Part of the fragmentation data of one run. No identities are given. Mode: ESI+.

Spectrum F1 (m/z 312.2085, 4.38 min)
81.068	4
85.027	100
86.029	2
95.047	2
105.066	2
107.083	3
109.097	6
123.113	2
133.097	3
135.113	4
144.098	11
149.056	4
151.107	9
153.123	5
169.116	6
253.137	10
255.151	8
312.207	9

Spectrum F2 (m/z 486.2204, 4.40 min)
95.083	6
109.099	7
135.112	6
137.056	37
141.013	19
149.055	8
161.054	6
161.129	5
163.070	18
177.086	100
178.089	15
186.995	5
189.086	10
191.100	6
227.136	5
233.001	7
247.163	25
248.168	10
257.147	30
258.151	5
275.157	55
275.193	6
276.161	9
277.210	8
289.128	6
307.180	26
308.184	7
309.196	9
311.111	7
315.146	5
337.242	13
338.249	7
412.273	14
413.263	8
430.283	8
470.274	5

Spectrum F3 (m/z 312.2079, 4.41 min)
81.068	6
85.026	100
86.030	4
95.046	4
109.098	3
123.112	4
133.097	3
144.098	13
151.107	7
169.117	3
253.136	12
255.151	2
312.208	15

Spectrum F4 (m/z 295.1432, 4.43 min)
67.053	7
79.053	15
81.069	13
91.052	12
93.066	21
98.973	13
105.043	7
105.066	11
107.045	12
107.083	14
109.100	7
119.083	10
121.061	13
121.098	18
129.065	9
131.081	15
133.097	17
135.114	7
137.054	7
142.071	7
145.099	11
147.113	16
149.094	10
151.070	9
159.075	7
159.111	7
161.093	13
163.065	7
177.084	21
185.130	7
191.103	7
215.135	8
217.110	7
233.139	7
258.954	11
295.143	100

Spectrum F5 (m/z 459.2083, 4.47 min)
107.082	5
113.019	4
121.098	7
133.096	4
135.112	8
141.014	5
145.096	6
147.109	4
151.073	4
161.091	5
161.128	4
165.051	4
175.108	4
179.102	4
190.984	4
199.017	4
203.137	4
207.095	16
229.154	5
231.132	5
233.146	5
247.159	5
249.104	7
249.141	7
280.154	5
281.165	11
283.139	7
283.180	100
284.183	18
285.132	7
299.142	6
301.129	4
319.135	4
343.131	5
457.219	4
459.209	13

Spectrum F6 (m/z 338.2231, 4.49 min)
79.052	4
81.067	3
85.027	100
86.030	4
91.053	2
93.068	9
105.066	3
107.046	3
107.082	6
109.097	2
121.097	2
129.072	2
131.081	3
133.095	8
135.076	2
135.113	12
144.097	16
145.099	3
147.114	4
149.128	27
157.044	11
159.113	14
175.107	2
177.123	13
195.133	6
258.955	2
277.135	3
279.152	45
280.158	5
336.207	4
338.224	60

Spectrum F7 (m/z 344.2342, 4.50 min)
85.026	24
91.051	7
93.069	6
95.048	8
105.031	12
107.082	7
109.099	7
113.129	8
119.083	10
121.101	12
123.116	7
131.082	9
135.077	11
135.114	9
141.122	6
144.099	19
145.048	6
147.074	8
147.112	6
149.092	14
155.082	8
157.092	9
159.112	12
161.090	7
161.128	9
162.108	15
163.071	9
175.142	7
201.044	8
227.136	7
245.146	16
257.143	9
261.178	6
263.158	8
285.165	14
344.234	100

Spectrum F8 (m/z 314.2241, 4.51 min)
85.027	100
86.030	5
109.098	3
144.098	12
149.056	3
153.123	10
157.045	13
171.133	5
255.152	18
256.156	2
314.224	24

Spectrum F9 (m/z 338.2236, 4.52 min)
79.053	5
81.069	5
85.026	100
86.029	3
91.053	3
93.067	12
95.082	3
105.066	4
107.047	4
107.081	9
109.098	2
111.077	2
117.066	3
119.082	4
121.097	4
131.082	6
133.097	10
135.113	20
136.117	3
144.097	14
145.100	3
147.112	5
149.128	27
150.131	4
157.045	8
159.112	18
177.122	17
195.133	7
258.955	3
279.152	38
280.155	3
338.224	63

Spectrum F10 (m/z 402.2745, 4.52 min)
67.054	2
79.053	3
81.068	11
83.082	2
85.026	8
85.099	2
93.067	5
95.083	17
96.087	2
97.098	1
105.068	1
107.082	8
109.098	2
121.098	14
135.113	3
137.128	19
138.133	2
141.125	2
144.097	14
145.046	3
155.139	46
156.143	3
163.143	38
164.148	3
181.153	9
182.157	2
199.162	10
206.149	1
223.163	1
241.174	7
307.180	1
325.193	11
326.194	2
343.198	3
400.256	2
402.274	100

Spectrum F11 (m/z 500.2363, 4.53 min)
85.027	3
109.099	4
141.015	13
151.071	100
152.074	11
159.025	4
162.107	36
163.070	7
163.111	3
175.070	9
177.084	3
191.101	27
192.106	3
210.106	3
217.080	5
261.176	3
271.163	8
275.195	3
279.119	4
289.171	27
290.177	7
291.080	3
297.127	4
299.146	3
307.179	4
319.135	4
321.192	3
323.142	3
323.180	3
323.209	4
325.189	3
329.160	5
341.149	2
372.180	3
377.145	3
453.250	3

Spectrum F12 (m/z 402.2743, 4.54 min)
67.054	2
79.052	2
81.068	15
83.084	3
85.026	8
85.099	3
93.067	6
95.083	20
97.063	3
97.099	2
107.082	9
109.098	2
121.098	18
122.102	2
135.113	4
137.129	28
138.131	3
141.122	3
144.097	15
145.045	4
145.100	2
155.138	44
156.142	5
163.143	32
164.146	4
181.154	17
182.158	2
189.160	2
199.164	13
200.166	2
223.164	2
241.174	5
325.193	6
343.203	3
400.258	2
402.275	100

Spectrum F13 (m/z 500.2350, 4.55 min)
85.023	3
113.019	5
141.014	12
151.071	100
152.074	9
159.022	3
162.107	24
163.068	5
175.071	8
177.086	3
190.982	3
191.101	25
203.100	4
217.079	4
247.091	5
261.182	3
263.117	3
271.161	10
275.192	3
281.131	7
289.172	25
290.177	5
297.128	4
299.144	16
305.137	3
307.180	4
317.151	6
319.132	3
321.196	3
323.143	4
323.170	4
325.173	4
327.094	3
329.160	3
341.154	3
343.168	3

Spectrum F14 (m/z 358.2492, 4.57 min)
67.054	4
69.069	3
79.053	5
81.068	39
82.071	2
83.048	6
85.026	11
85.064	2
93.067	7
95.083	79
96.087	6
107.083	4
109.098	2
135.113	5
137.129	92
138.132	9
144.097	22
145.046	6
145.101	2
153.123	100
154.127	10
155.139	52
156.142	5
299.177	8
356.234	20
358.249	82

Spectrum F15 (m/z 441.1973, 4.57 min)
81.068	14
95.083	7
107.083	6
109.098	6
123.115	10
131.067	8
131.080	8
137.128	8
141.013	7
144.097	6
145.098	8
149.094	7
149.129	6
153.123	7
157.096	10
161.127	8
187.000	6
189.159	7
199.015	10
209.146	13
227.158	13
229.115	6
245.143	7
245.165	9
247.166	9
263.155	100
264.156	18
265.171	83
266.174	13
267.153	9
321.132	6
338.218	8
371.248	7
397.144	7
439.175	11
441.193	17

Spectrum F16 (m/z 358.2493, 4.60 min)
67.054	5
69.070	3
79.052	3
81.068	46
82.072	3
83.048	3
83.084	3
85.027	10
85.062	2
93.068	3
95.083	86
96.086	6
97.100	2
137.128	100
138.132	11
144.097	22
145.045	5
153.123	39
154.127	4
155.139	59
156.142	4
162.108	2
299.177	7
356.233	7
358.249	93

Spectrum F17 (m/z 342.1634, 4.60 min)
79.052	6
85.027	57
86.028	7
91.052	6
93.068	8
95.082	5
105.033	7
105.068	8
107.082	8
119.082	7
128.995	7
133.096	8
135.113	8
144.099	20
145.097	7
147.114	8
157.097	5
159.112	8
161.087	5
161.120	5
162.107	100
163.070	8
163.108	11
179.103	6
181.063	54
182.148	43
183.149	7
197.111	6
199.073	68
200.079	10
203.137	15
219.168	100
220.171	15
283.092	17
284.175	9
342.162	12

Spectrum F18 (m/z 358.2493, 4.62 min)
67.054	4
69.069	2
79.053	2
81.068	36
82.072	2
83.083	2
85.026	8
95.083	82
96.086	6
137.128	77
138.132	6
144.098	18
145.045	4
153.123	2
155.139	55
156.142	5
281.167	2
299.177	7
358.249	100

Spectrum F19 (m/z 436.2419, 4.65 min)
81.070	5
83.084	4
93.067	6
95.083	9
97.099	8
107.083	8
109.098	15
119.082	9
121.098	9
123.113	14
125.092	4
133.097	16
135.113	8
137.091	7
141.013	29
147.112	9
149.092	5
149.129	9
151.108	7
159.023	6
161.127	7
163.144	13
165.122	4
165.160	11
177.157	10
187.141	5
189.158	77
190.163	13
205.151	9
207.168	100
208.172	13
223.163	13
225.178	21
226.182	5
263.154	9
379.135	4

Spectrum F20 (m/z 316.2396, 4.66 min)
81.068	2
85.026	100
86.032	3
95.084	6
105.031	11
105.064	3
109.098	4
119.083	3
131.082	4
133.098	3
135.112	3
137.128	5
143.079	2
144.098	11
145.096	3
149.055	33
150.059	5
153.122	7
159.109	3
161.094	5
169.060	4
171.133	5
173.148	3
175.142	4
190.957	2
213.084	3
221.149	4
232.922	3
235.162	4
245.147	3
250.931	3
255.150	9
256.153	3
257.167	14
314.221	5
316.239	29

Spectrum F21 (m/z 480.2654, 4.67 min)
81.068	21
95.084	13
105.067	11
107.082	11
109.098	21
121.097	24
123.113	15
125.054	9
133.096	16
134.100	10
135.112	23
137.092	15
141.015	34
147.114	15
149.130	15
151.108	12
153.123	11
161.124	12
163.106	10
163.143	16
189.157	54
205.189	21
207.168	100
208.173	17
215.170	11
225.176	27
233.184	24
238.068	10
249.177	9
251.195	55
269.203	9
271.192	9
305.163	23
307.180	12
309.195	22
323.146	10

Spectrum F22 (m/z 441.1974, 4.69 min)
95.083	5
105.067	3
107.085	3
119.080	3
121.098	4
131.081	3
135.079	3
153.090	3
153.122	4
162.989	4
175.108	3
187.145	5
189.156	3
191.163	4
199.014	8
205.006	3
207.169	4
209.110	11
213.114	3
239.141	3
247.165	3
251.120	4
263.152	8
264.158	4
265.169	100
266.173	20
267.169	3
321.155	9
325.179	3
335.144	3
353.156	9
379.136	11
380.109	4
397.143	7
439.253	5
441.191	9

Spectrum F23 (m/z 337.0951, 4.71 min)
85.026	100
93.068	13
105.064	6
107.083	10
117.067	6
119.084	9
123.039	8
131.079	8
133.097	9
135.075	8
135.113	26
143.080	11
144.096	18
145.099	8
149.096	6
149.127	10
157.098	10
158.924	9
159.114	5
175.073	5
175.106	50
176.108	7
176.934	7
191.136	5
193.118	11
195.131	9
214.910	5
232.920	17
243.083	5
250.933	23
258.956	22
277.135	21
278.138	5
281.166	10
335.170	7
337.096	82

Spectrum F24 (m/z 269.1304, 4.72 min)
91.052	3
95.083	2
107.083	4
135.040	9
135.115	2
139.035	14
145.096	3
148.071	3
153.050	20
154.054	3
159.110	2
190.980	2
209.111	100
210.116	10
263.097	2

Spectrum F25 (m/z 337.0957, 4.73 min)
79.052	4
84.958	3
85.027	100
91.053	6
93.068	4
95.082	5
107.081	3
119.082	5
123.042	5
131.082	4
133.097	5
135.113	7
144.097	9
145.099	7
149.092	3
149.128	4
151.108	4
157.095	3
158.923	5
159.111	4
161.089	5
161.129	10
175.106	24
176.932	4
177.119	4
179.138	5
193.115	7
214.911	7
232.919	7
250.933	14
258.954	12
276.964	3
277.136	3
281.167	9
335.170	5
337.094	38

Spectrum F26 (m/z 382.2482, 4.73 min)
79.053	9
81.068	13
85.027	14
85.062	4
91.052	18
93.066	28
95.083	23
105.067	21
107.083	14
109.060	5
109.099	6
111.078	5
117.067	4
119.081	47
120.084	4
121.098	10
131.081	4
133.096	24
135.113	34
136.118	4
137.091	6
144.098	28
145.096	4
151.071	4
159.111	5
161.091	5
161.128	65
162.131	7
177.159	6
179.137	14
189.159	4
205.155	5
213.072	15
215.063	5
299.107	5
382.248	100

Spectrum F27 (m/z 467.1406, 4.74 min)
107.082	4
141.016	2
145.096	3
147.112	4
158.076	2
159.111	5
161.128	3
173.128	3
185.127	3
199.143	3
209.114	14
210.115	11
211.117	10
213.160	4
227.138	4
235.161	5
237.179	2
241.191	3
251.121	5
252.125	4
253.125	5
269.104	3
289.165	2
291.113	100
291.183	3
292.116	19
293.117	4
319.235	4
337.244	13
338.246	4
406.162	5
412.274	11
413.278	5
430.282	3
465.235	8
467.138	5

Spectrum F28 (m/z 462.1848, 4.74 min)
209.111	100
210.114	14
251.121	44
252.124	7

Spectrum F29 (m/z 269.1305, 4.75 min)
95.083	3
98.974	6
116.997	3
119.078	4
129.066	4
135.039	5
139.036	19
143.082	3
147.110	4
148.070	3
153.050	24
209.111	100
210.114	10

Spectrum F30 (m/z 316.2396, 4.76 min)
77.005	4
85.027	100
86.029	4
99.043	5
105.030	6
141.065	3
144.097	12
149.055	17
150.060	2
173.148	3
257.167	14
314.223	4
316.239	16

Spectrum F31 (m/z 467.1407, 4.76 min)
95.082	4
121.098	4
145.096	5
147.111	4
159.114	5
161.126	4
173.126	4
199.016	4
199.144	4
201.158	4
205.009	6
209.112	15
210.116	10
211.115	9
215.173	7
225.153	4
227.136	4
235.166	4
251.086	5
252.125	5
253.129	5
255.204	20
269.100	6
273.103	4
273.212	6
291.113	100
291.185	9
292.115	15
293.164	4
319.232	5
337.243	11
355.252	9
412.274	12
414.288	8
465.235	10
467.139	23

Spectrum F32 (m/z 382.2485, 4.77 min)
79.055	10
81.067	16
85.026	14
91.052	20
93.067	16
95.083	31
105.041	6
105.065	18
107.082	16
109.098	6
111.078	6
117.065	9
119.082	72
120.085	16
121.097	14
133.097	39
135.114	42
136.116	14
137.093	6
143.080	8
144.098	39
145.099	11
157.048	7
161.128	57
169.063	6
177.161	13
179.137	14
205.151	8
213.069	18
214.074	8
273.130	5
303.182	5
315.103	6
317.112	5
337.124	5
382.249	100

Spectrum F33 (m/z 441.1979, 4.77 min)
107.082	4
109.098	3
133.098	5
141.014	7
151.070	3
159.115	3
163.112	3
173.124	3
179.105	3
183.108	3
189.158	5
195.133	3
199.015	8
207.169	3
209.083	4
209.112	44
217.025	6
227.138	3
247.162	8
251.121	11
263.154	19
264.150	5
265.170	100
266.175	21
267.183	3
277.103	3
297.164	3
299.109	4
363.136	3
380.106	4
381.150	6
397.154	3
399.154	7
439.197	4
439.256	6
441.198	10

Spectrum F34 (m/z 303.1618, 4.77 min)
95.084	3
108.079	3
120.077	3
124.073	6
130.044	5
138.086	3
147.113	2
148.070	6
153.100	3
165.085	2
166.080	12
180.097	3
187.118	3
198.120	4
202.115	3
214.108	5
215.112	22
215.145	4
226.116	4
227.115	3
228.119	10
229.127	7
230.134	13
231.138	4
243.142	100
244.146	15
245.151	2
246.131	3
257.158	3
260.119	2
274.124	3
285.152	4
288.138	4
299.108	2
303.162	26

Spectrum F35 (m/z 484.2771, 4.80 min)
109.099	5
119.081	4
121.097	5
123.113	4
131.083	4
133.096	5
135.114	4
141.014	27
145.096	13
147.112	12
159.112	5
161.127	7
163.144	3
173.128	9
187.144	4
199.014	4
199.139	5
213.160	6
215.174	15
253.210	4
255.203	100
256.206	19
271.219	5
273.213	49
274.217	11
291.220	4
299.110	4
305.163	6
307.152	4
307.181	11
309.194	15
311.214	4
337.245	3
412.271	9
431.230	4
439.227	5

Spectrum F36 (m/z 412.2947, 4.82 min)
93.068	3
109.098	2
119.082	4
131.081	3
133.098	6
145.098	4
147.112	6
149.130	2
159.112	9
161.128	5
163.145	3
171.111	5
173.130	4
175.145	4
185.126	3
191.101	3
199.145	2
201.161	2
209.110	3
213.119	3
213.156	6
231.133	7
233.145	4
239.175	2
247.158	3
259.162	4
273.180	2
281.218	11
282.221	2
305.216	3
323.228	9
324.234	3
341.238	100
342.241	23
359.248	9
410.287	4

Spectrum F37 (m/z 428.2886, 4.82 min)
81.069	4
85.026	8
91.052	7
93.068	6
97.099	5
105.066	7
107.081	5
109.098	9
119.083	10
121.099	8
123.111	6
131.083	6
133.097	14
135.112	10
137.091	6
144.097	15
145.046	4
145.097	14
147.112	15
149.128	4
159.112	9
161.128	13
163.143	7
189.158	26
191.176	4
207.170	7
209.111	58
210.114	11
227.085	8
247.124	8
253.103	6
255.204	21
351.210	6
355.253	7
367.130	6
428.289	100

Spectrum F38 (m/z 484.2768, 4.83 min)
95.083	4
107.082	4
109.097	8
121.097	5
123.113	7
125.129	4
133.099	5
135.113	7
137.091	3
137.128	3
141.014	34
142.016	4
145.097	12
147.113	10
151.107	4
159.021	6
159.112	9
161.127	8
173.129	4
175.142	4
199.144	5
213.153	5
215.174	19
217.187	7
235.198	8
253.205	9
255.203	100
256.207	21
273.214	58
274.214	15
291.224	4
305.163	6
307.181	5
309.195	6
311.210	15
439.232	4

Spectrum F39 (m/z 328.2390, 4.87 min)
83.083	2
85.026	100
86.031	5
97.099	2
144.098	15
149.055	3
149.127	3
167.138	3
269.167	17
270.169	2
328.239	34

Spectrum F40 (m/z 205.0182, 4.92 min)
84.957	100
91.055	5
98.983	52
102.966	12
116.994	40
120.977	5
135.004	28
138.954	5
138.992	5
144.985	19
153.013	8
162.998	28
181.009	5

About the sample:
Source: Homo sapiens
Instrument: impact
Preparation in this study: C18 reversed-phase UHPLC on a Bruker Maxis Impact, positive polarity LC-MS/MS. Solvent blanks, standard mixes and swab blanks run alongside samples.
Method: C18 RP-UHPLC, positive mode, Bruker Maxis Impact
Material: Urine
Clinical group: non-type 1 diabetes
Data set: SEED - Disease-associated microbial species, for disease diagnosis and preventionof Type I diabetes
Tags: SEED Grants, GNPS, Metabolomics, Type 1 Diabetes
